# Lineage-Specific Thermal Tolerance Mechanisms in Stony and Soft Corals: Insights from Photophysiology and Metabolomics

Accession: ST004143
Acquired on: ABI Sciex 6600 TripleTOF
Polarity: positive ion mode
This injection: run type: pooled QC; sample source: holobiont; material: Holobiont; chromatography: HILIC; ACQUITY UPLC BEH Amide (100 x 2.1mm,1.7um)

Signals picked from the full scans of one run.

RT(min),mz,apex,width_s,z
3.73,190.122,1.6e6,3,-
3.73,371.145,1.4e6,9,-
3.73,207.149,1.2e6,3,-
3.73,378.130,1.1e6,11,-
3.73,367.150,1.1e6,13,-
3.73,323.124,9.8e5,18,-
3.74,172.097,1.2e7,4,1
3.74,418.182,2.9e6,9,-
3.74,392.145,1.7e6,11,-
3.74,368.193,1.3e6,3,-
3.74,311.124,1.3e6,10,-
3.74,275.123,1.1e6,19,-
3.74,453.127,9.6e5,21,-
3.75,232.142,3.6e6,3,-
3.75,190.108,3.6e6,4,-
3.75,214.119,1.7e6,3,-
3.75,547.214,1.7e6,11,-
3.75,253.127,9.9e5,3,-
3.76,401.337,7.6e6,3,1
3.76,337.095,3.6e6,5,-
3.77,247.167,2.0e6,39,-
3.77,168.029,1.3e6,17,-
3.77,344.083,9.8e5,20,-
3.78,415.171,8.4e6,13,-
3.78,262.092,7.5e6,4,1
3.78,522.208,3.7e6,17,-
3.78,400.171,3.7e6,21,-
3.78,137.046,3.3e6,17,-
3.78,543.230,1.9e6,11,-
3.78,154.050,1.7e6,5,-
3.78,509.196,1.6e6,15,-
3.78,658.246,1.4e6,15,-
3.78,370.161,1.4e6,20,-
3.78,402.285,1.2e6,3,-
3.78,561.229,1.1e6,9,-
3.78,284.074,9.7e5,5,-
3.79,384.177,8.4e6,19,-
3.79,162.113,5.8e6,4,-
3.79,162.058,2.8e6,3,-
3.79,388.219,1.5e6,4,-
